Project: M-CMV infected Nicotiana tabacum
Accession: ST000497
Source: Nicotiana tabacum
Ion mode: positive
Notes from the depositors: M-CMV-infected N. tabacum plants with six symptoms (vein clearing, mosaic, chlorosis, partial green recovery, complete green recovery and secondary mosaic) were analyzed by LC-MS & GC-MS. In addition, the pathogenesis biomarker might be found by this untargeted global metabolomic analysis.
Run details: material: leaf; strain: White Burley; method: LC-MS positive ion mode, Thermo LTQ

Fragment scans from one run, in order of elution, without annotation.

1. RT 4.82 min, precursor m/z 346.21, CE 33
155.18;0.01, 173.13;0.03, 195.17;0.17, 212.34;0.10, 213.03;1.00, 235.17;0.03, 239.35;0.01, 257.36;0.03, 275.20;0.59, 293.25;0.69, 310.30;0.04, 311.04;0.40, 329.14;0.01

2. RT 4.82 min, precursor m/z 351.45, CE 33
235.11;0.33, 236.08;0.03, 253.20;0.12, 254.31;0.01, 281.10;0.51, 282.30;0.05, 315.19;0.07, 316.25;0.02, 333.37;1.00, 334.46;0.13

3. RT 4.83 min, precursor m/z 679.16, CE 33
235.13;0.05, 253.16;0.03, 315.21;0.05, 333.21;0.13, 351.39;1.00, 514.63;0.03, 516.74;0.03, 517.59;0.03, 563.42;0.05, 635.78;0.02, 643.63;0.05, 647.52;0.03, 660.88;0.07, 661.56;0.12

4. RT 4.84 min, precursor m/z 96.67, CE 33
55.00;0.01, 69.04;0.01, 79.08;0.01, 96.85;1.00

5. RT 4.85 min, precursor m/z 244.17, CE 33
226.14;1.00

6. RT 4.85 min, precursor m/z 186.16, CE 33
56.97;0.63, 70.87;1.00, 71.97;0.01, 85.02;0.58, 98.78;0.09, 110.05;0.03, 112.89;0.03, 126.68;0.01, 152.98;0.01, 153.94;0.02, 167.08;0.11, 167.94;0.06, 169.11;0.14, 186.52;0.02

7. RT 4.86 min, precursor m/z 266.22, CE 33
203.84;0.19, 206.26;0.17, 209.14;0.32, 221.05;0.19, 229.16;0.22, 233.30;0.38, 235.11;0.25, 236.83;0.23, 238.31;0.34, 239.40;0.17, 247.33;0.80, 248.27;0.49, 249.27;1.00, 250.84;0.34

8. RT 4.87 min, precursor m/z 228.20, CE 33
94.96;0.04, 96.96;0.03, 109.08;0.04, 110.98;0.02, 129.07;0.02, 133.07;0.02, 135.15;0.02, 147.09;0.02, 151.16;0.04, 159.05;0.04, 175.08;0.54, 193.10;1.00, 210.38;0.45, 211.21;0.64

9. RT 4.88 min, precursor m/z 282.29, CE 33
250.17;1.00, 251.27;0.12

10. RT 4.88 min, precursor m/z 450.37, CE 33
245.16;0.02, 396.28;0.01, 403.31;0.01, 415.43;1.00, 431.38;0.02, 432.49;0.08, 433.18;0.19

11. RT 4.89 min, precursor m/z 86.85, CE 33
68.94;0.01, 86.85;1.00

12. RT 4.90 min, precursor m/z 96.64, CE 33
95.90;1.00, 96.81;0.46

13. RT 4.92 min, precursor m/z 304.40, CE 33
90.87;0.03, 121.92;0.06, 199.17;0.13, 212.32;0.22, 213.27;0.03, 245.28;0.01, 256.17;0.01, 257.20;0.02, 259.12;0.01, 267.28;0.03, 273.25;0.01, 285.25;0.17, 286.04;0.06, 287.00;1.00

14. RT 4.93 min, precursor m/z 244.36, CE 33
85.02;0.02, 215.10;0.01, 225.03;0.01, 226.19;1.00, 227.12;0.19

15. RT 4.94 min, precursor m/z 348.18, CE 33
155.06;0.04, 172.88;0.15, 195.06;0.16, 212.94;1.00, 277.25;0.02, 295.12;0.25, 312.32;0.02, 313.19;0.14, 330.23;0.01

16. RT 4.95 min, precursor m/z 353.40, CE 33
195.21;0.04, 235.17;0.44, 236.25;0.04, 253.19;0.11, 278.41;0.01, 315.41;0.03, 317.25;0.18, 318.37;0.03, 324.26;0.01, 325.33;0.12, 326.27;0.02, 334.81;0.17, 335.44;1.00, 336.42;0.18

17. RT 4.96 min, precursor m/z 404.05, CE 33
281.19;0.02, 369.34;0.02, 387.22;1.00

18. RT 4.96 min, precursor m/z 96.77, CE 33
95.81;1.00, 96.97;0.43

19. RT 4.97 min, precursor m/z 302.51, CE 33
87.90;0.03, 102.01;0.06, 106.00;0.09, 240.45;0.01, 258.38;0.06, 284.38;1.00, 285.50;0.19

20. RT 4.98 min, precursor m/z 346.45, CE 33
217.13;0.06, 218.15;0.01, 284.44;1.00, 285.40;0.15, 313.36;0.05, 327.28;0.01, 328.48;0.10, 329.42;0.03

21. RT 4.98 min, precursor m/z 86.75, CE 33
68.98;0.01, 86.95;1.00

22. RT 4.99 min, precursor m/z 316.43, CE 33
105.95;1.00, 106.86;0.05, 134.97;0.04, 136.08;0.01, 269.44;0.01, 270.59;0.01, 271.28;0.03, 272.36;0.02, 280.34;0.10, 281.30;0.02, 287.35;0.01, 297.43;0.03, 298.49;0.69, 299.44;0.14

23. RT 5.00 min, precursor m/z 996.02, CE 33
504.24;0.19, 713.45;0.10, 731.54;1.00, 732.55;0.28, 783.94;0.14, 792.76;0.18, 877.64;0.17, 884.91;0.17, 902.96;0.49, 903.57;0.18, 918.12;0.40, 918.85;0.20, 927.31;0.25, 955.94;0.16

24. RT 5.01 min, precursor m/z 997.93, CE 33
504.33;0.15, 715.56;0.13, 731.52;0.91, 732.58;0.40, 733.64;0.15, 784.04;0.17, 795.78;0.16, 868.82;0.15, 878.43;0.13, 880.73;0.18, 903.32;1.00, 918.38;0.19, 919.36;0.14, 930.93;0.15

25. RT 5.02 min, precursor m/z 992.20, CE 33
488.25;0.14, 715.57;1.00, 716.59;0.28, 784.77;0.08, 853.78;0.11, 870.27;0.08, 903.19;0.68, 910.38;0.09, 919.32;0.13, 932.49;0.10, 935.96;0.14, 969.61;0.10, 972.61;0.16, 973.61;0.10

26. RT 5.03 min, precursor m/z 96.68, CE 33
95.93;1.00, 96.99;0.32

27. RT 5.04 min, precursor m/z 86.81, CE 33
68.95;0.01, 86.92;1.00

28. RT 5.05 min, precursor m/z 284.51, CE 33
84.82;0.73, 99.13;0.18, 217.07;0.56, 223.11;0.28, 227.28;0.22, 239.41;0.23, 241.15;0.46, 242.33;0.34, 247.69;0.21, 249.34;0.35, 251.12;0.30, 265.19;0.68, 266.13;1.00, 267.22;0.80

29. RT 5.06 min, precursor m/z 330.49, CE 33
101.96;0.04, 105.95;0.06, 268.31;0.03, 269.30;0.01, 276.37;0.02, 286.29;0.05, 287.43;0.02, 294.26;0.07, 295.30;0.02, 312.43;1.00, 313.46;0.22

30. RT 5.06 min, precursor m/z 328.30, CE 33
192.18;0.02, 257.27;0.03, 275.28;0.61, 281.33;0.01, 282.32;0.02, 293.14;1.00, 308.22;0.02, 309.22;0.04, 310.25;0.05, 311.16;0.05

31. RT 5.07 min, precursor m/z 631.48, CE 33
367.27;0.01, 381.19;0.04, 469.22;1.00, 470.33;0.20, 543.42;0.01

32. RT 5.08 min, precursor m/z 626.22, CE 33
239.14;0.06, 253.05;0.04, 326.91;0.03, 340.92;0.14, 427.51;0.01, 428.97;1.00, 464.17;0.03

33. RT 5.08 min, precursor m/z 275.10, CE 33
119.12;0.16, 122.96;0.10, 133.01;0.09, 134.97;0.07, 173.02;0.23, 183.20;0.09, 187.16;0.09, 191.12;0.09, 199.31;0.10, 201.13;0.09, 213.20;0.15, 217.20;0.07, 239.35;0.34, 257.18;1.00

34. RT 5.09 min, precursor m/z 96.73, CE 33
69.10;0.01, 96.96;1.00

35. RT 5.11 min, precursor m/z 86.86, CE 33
69.01;0.01, 86.97;1.00

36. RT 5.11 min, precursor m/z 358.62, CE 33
106.02;0.03, 190.01;0.07, 217.14;0.02, 269.19;0.01, 296.47;0.03, 312.26;0.01, 313.23;0.04, 314.47;0.06, 315.55;0.02, 327.34;0.03, 329.28;0.01, 339.38;0.04, 340.48;1.00, 341.48;0.30

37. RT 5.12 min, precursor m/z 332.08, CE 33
148.99;0.14, 313.39;0.03, 314.42;0.13, 315.03;1.00

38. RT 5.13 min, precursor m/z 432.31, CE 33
295.33;0.02, 397.36;0.02, 415.27;1.00

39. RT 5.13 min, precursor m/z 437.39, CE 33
169.18;0.02, 209.29;0.03, 229.21;0.01, 243.01;0.03, 259.17;0.02, 303.23;1.00, 304.28;0.14, 377.34;0.03, 407.37;0.09, 408.26;0.05, 418.27;0.02, 419.24;0.14, 420.34;0.02

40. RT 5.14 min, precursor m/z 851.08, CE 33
434.98;0.01, 437.29;1.00, 783.41;0.02, 803.18;0.02, 804.06;0.01, 817.66;0.02, 831.67;0.03, 832.72;0.02

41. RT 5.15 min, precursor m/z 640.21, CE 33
239.05;0.02, 253.07;0.07, 340.42;0.01, 341.14;0.05, 354.85;0.11, 442.91;1.00, 478.18;0.04

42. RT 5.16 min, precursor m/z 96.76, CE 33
95.87;1.00, 97.05;0.29

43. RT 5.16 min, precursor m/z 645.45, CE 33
381.32;0.04, 395.33;0.02, 483.35;1.00, 484.38;0.20, 543.47;0.01

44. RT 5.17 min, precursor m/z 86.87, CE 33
54.96;0.01, 68.90;0.01, 86.83;1.00

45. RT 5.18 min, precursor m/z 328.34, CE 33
121.03;0.03, 137.08;0.03, 145.12;0.03, 155.15;0.16, 159.08;0.03, 171.07;0.07, 172.90;0.20, 235.20;0.10, 239.19;0.18, 257.33;0.16, 275.23;1.00, 293.16;0.38, 310.24;0.06, 311.35;0.03

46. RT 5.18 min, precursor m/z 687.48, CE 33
381.30;0.04, 382.43;0.01, 395.28;0.02, 483.34;1.00, 484.39;0.18, 585.45;0.01

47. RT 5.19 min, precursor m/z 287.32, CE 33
145.03;0.04, 159.11;0.04, 173.12;0.04, 187.07;0.04, 189.22;0.04, 199.11;0.05, 213.37;0.10, 227.07;0.06, 229.20;0.10, 231.15;0.06, 243.36;0.04, 259.46;0.04, 269.19;1.00, 270.16;0.04

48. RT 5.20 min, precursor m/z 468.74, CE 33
279.23;0.04, 293.19;0.04, 311.39;0.17, 312.38;0.04, 321.37;0.01, 328.32;0.09, 329.45;0.02, 367.22;0.20, 368.39;0.81, 369.55;0.19, 381.32;1.00, 412.41;0.04, 449.35;0.02, 450.21;0.02

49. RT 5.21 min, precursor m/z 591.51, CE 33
205.23;0.28, 206.07;0.10, 346.14;0.09, 428.66;1.00, 429.66;0.75, 487.43;0.10, 505.47;0.23, 531.53;0.20, 544.92;0.13, 555.62;0.09, 559.82;0.10, 571.36;0.24, 572.77;0.46, 573.70;0.10

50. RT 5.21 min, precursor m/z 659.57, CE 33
395.40;0.06, 396.42;0.01, 497.47;1.00, 498.45;0.21, 557.31;0.02

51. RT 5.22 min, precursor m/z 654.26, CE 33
253.09;0.11, 354.46;0.03, 355.07;0.16, 456.27;0.11, 457.00;1.00, 492.15;0.04

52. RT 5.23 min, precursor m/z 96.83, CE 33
95.98;1.00, 96.92;0.26

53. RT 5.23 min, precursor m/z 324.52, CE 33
100.04;0.28, 113.02;0.08, 221.30;0.09, 239.42;0.06, 244.20;0.06, 261.32;0.05, 262.36;0.06, 280.45;0.08, 286.41;0.06, 287.40;0.19, 288.40;0.20, 305.35;0.30, 306.29;1.00, 307.46;0.18

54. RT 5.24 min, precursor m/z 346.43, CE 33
146.07;0.17, 149.30;0.06, 171.03;0.11, 221.38;0.05, 241.62;0.10, 242.47;0.06, 245.14;0.07, 300.19;0.09, 309.37;0.06, 311.02;0.07, 327.13;0.17, 328.33;1.00, 329.30;0.79, 346.51;0.08

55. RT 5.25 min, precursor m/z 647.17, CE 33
287.34;0.02, 305.51;0.02, 306.44;0.03, 322.78;0.22, 323.40;0.66, 324.37;1.00, 325.32;0.02, 465.52;0.02

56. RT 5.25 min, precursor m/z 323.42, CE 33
99.98;0.25, 112.98;0.07, 220.31;0.07, 221.32;0.11, 243.34;0.07, 244.25;0.06, 258.38;0.07, 280.31;0.09, 286.32;0.09, 287.35;0.24, 288.24;0.19, 304.29;0.11, 305.41;0.46, 306.43;1.00

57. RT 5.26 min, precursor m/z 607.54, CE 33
473.46;0.01, 515.37;0.01, 547.53;1.00, 548.50;0.36, 575.43;0.07, 576.54;0.02, 579.56;0.03

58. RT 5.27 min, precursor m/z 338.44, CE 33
135.01;0.04, 149.15;0.06, 163.02;0.04, 198.35;0.04, 212.17;0.05, 226.29;0.07, 240.32;0.07, 254.31;0.06, 268.29;0.06, 282.28;0.05, 303.43;0.69, 304.39;0.07, 321.39;1.00, 322.37;0.14

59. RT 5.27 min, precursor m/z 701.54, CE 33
227.20;0.02, 395.36;0.10, 396.37;0.02, 497.48;1.00, 498.53;0.22, 599.39;0.04, 683.53;0.02

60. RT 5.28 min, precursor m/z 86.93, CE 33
68.94;0.01, 86.85;1.00

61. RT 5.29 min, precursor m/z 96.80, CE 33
95.78;1.00, 96.98;0.25

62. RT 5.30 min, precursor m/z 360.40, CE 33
163.05;0.17, 297.21;0.01, 341.28;0.02, 342.36;0.15, 343.01;1.00

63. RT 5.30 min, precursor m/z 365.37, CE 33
229.13;0.02, 243.08;1.00, 244.17;0.09, 296.07;0.02, 297.06;0.04, 314.99;0.04, 319.33;0.10, 320.43;0.03, 329.59;0.03, 333.14;0.07, 346.37;0.06, 347.30;0.14, 348.29;0.04, 351.24;0.02

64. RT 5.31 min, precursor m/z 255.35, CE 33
130.06;1.00, 131.10;0.07, 156.01;0.12, 157.09;0.01

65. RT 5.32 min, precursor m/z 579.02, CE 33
301.20;1.00, 509.39;0.02, 510.41;0.01

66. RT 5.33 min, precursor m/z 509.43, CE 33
184.97;0.34, 203.06;0.90, 203.98;0.04, 259.19;0.95, 260.21;0.06, 333.56;0.05, 347.34;1.00, 348.32;0.16, 401.20;0.14, 441.24;0.06, 451.26;0.04, 453.32;0.07, 473.45;0.05, 491.47;0.10

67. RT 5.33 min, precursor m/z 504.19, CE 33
195.02;0.07, 215.22;0.10, 225.06;0.03, 233.17;0.15, 307.33;0.17, 325.27;0.62, 435.15;0.04, 468.90;0.10, 469.53;1.00, 471.54;0.08, 473.56;0.06, 485.28;0.12, 486.43;0.14, 487.32;0.11

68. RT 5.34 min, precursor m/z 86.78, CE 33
86.88;1.00

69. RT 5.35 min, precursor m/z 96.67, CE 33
95.90;1.00, 96.99;0.18

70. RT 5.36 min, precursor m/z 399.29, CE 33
142.82;0.02, 198.95;0.31, 299.21;1.00, 300.26;0.02

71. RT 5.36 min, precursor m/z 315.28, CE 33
187.09;1.00, 188.13;0.06, 227.23;0.05, 269.18;0.13, 273.09;0.01, 279.20;0.07, 280.27;0.01, 296.25;0.02, 297.22;0.04

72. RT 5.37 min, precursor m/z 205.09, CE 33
90.92;0.02, 120.98;0.01, 135.10;0.01, 148.96;0.22, 168.92;0.10, 169.96;0.33, 172.11;0.01, 173.02;0.02, 174.12;0.01, 186.12;0.57, 187.18;1.00, 188.13;0.06

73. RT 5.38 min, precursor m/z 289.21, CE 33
123.00;0.02, 133.05;0.03, 135.07;0.04, 147.11;0.03, 161.03;0.03, 175.16;0.03, 187.29;0.02, 201.12;0.03, 205.24;0.03, 215.15;0.05, 229.19;0.03, 231.18;0.16, 245.35;0.05, 271.33;1.00

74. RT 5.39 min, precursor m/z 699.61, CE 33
347.08;0.02, 365.28;0.06, 421.46;0.03, 537.37;1.00, 538.45;0.25

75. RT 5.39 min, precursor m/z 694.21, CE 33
261.42;0.08, 335.30;0.19, 353.36;0.68, 491.57;0.20, 497.42;1.00, 514.79;0.41, 515.58;0.07, 519.74;0.09, 658.98;0.08, 659.61;0.25, 661.74;0.11, 663.77;0.25, 675.51;0.16, 676.63;0.12

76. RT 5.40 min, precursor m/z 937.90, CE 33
347.14;0.02, 405.27;0.03, 497.53;0.06, 498.51;0.02, 519.53;0.07, 520.53;0.01, 659.58;0.75, 660.55;0.20, 681.60;1.00, 682.65;0.29, 775.78;0.12, 776.72;0.05

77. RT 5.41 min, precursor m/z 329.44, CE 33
268.98;0.01, 272.69;0.01, 311.33;1.00, 312.44;0.13

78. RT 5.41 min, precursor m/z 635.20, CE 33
329.34;1.00, 617.72;0.02, 618.72;0.02

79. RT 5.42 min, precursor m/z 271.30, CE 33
119.03;0.21, 133.04;0.22, 147.03;0.44, 149.12;0.24, 159.23;0.22, 161.18;0.32, 163.13;0.28, 173.10;0.30, 175.17;0.24, 187.13;0.46, 189.18;0.26, 201.14;0.62, 215.19;1.00, 229.14;0.34

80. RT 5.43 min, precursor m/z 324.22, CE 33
99.95;0.18, 261.22;0.08, 271.34;0.28, 286.49;0.08, 287.55;0.14, 288.44;0.29, 289.44;0.08, 291.14;0.51, 292.38;0.11, 304.47;0.08, 305.29;0.65, 306.26;1.00, 307.27;0.35, 308.70;0.17

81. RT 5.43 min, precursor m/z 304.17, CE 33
110.97;0.02, 199.10;0.20, 271.33;0.02, 285.41;0.02, 286.80;1.00

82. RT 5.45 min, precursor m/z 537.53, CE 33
185.09;0.14, 203.03;0.71, 259.07;0.90, 281.10;0.10, 282.07;0.08, 357.37;0.09, 375.41;1.00, 376.39;0.18, 429.42;0.10, 481.48;0.10, 503.06;0.07, 518.98;0.26, 519.60;0.18, 520.28;0.13

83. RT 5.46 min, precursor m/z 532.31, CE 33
229.13;0.01, 243.31;0.07, 261.31;0.13, 335.43;0.18, 353.35;0.90, 405.40;0.02, 461.40;0.02, 479.35;0.03, 497.41;1.00, 513.65;0.01, 515.12;0.14

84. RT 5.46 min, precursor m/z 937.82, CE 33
347.23;0.01, 405.26;0.02, 497.52;0.04, 519.54;0.07, 520.45;0.02, 659.66;0.52, 660.64;0.13, 681.57;1.00, 682.61;0.30, 775.79;0.10, 776.82;0.04

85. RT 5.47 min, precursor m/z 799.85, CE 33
519.58;0.91, 520.65;0.31, 521.56;1.00, 522.54;0.24

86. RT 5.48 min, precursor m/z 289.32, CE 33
133.10;0.05, 135.03;0.06, 161.11;0.05, 165.23;0.04, 179.04;0.04, 201.18;0.05, 203.22;0.04, 205.30;0.04, 215.32;0.09, 229.24;0.04, 231.25;0.23, 233.20;0.04, 245.25;0.09, 271.29;1.00

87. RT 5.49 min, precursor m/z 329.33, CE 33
173.37;0.02, 179.30;0.04, 186.40;0.03, 237.33;0.05, 255.41;0.02, 261.03;0.01, 269.37;0.05, 277.23;0.01, 280.27;0.02, 282.27;0.06, 283.57;0.02, 296.94;0.03, 311.32;1.00, 312.31;0.21

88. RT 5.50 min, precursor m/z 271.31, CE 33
119.09;0.16, 120.98;0.16, 146.99;0.27, 148.97;0.19, 159.07;0.29, 161.14;0.27, 163.18;0.19, 173.19;0.50, 175.13;0.22, 187.01;0.38, 189.06;0.29, 201.19;0.64, 215.13;1.00, 229.17;0.40

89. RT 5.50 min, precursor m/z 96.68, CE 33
95.88;1.00, 96.85;0.18

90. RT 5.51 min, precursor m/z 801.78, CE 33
243.08;0.01, 491.63;0.02, 519.49;0.62, 520.50;0.99, 521.58;0.84, 522.56;1.00, 523.55;0.17, 524.64;0.02

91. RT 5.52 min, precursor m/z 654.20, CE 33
637.43;1.00
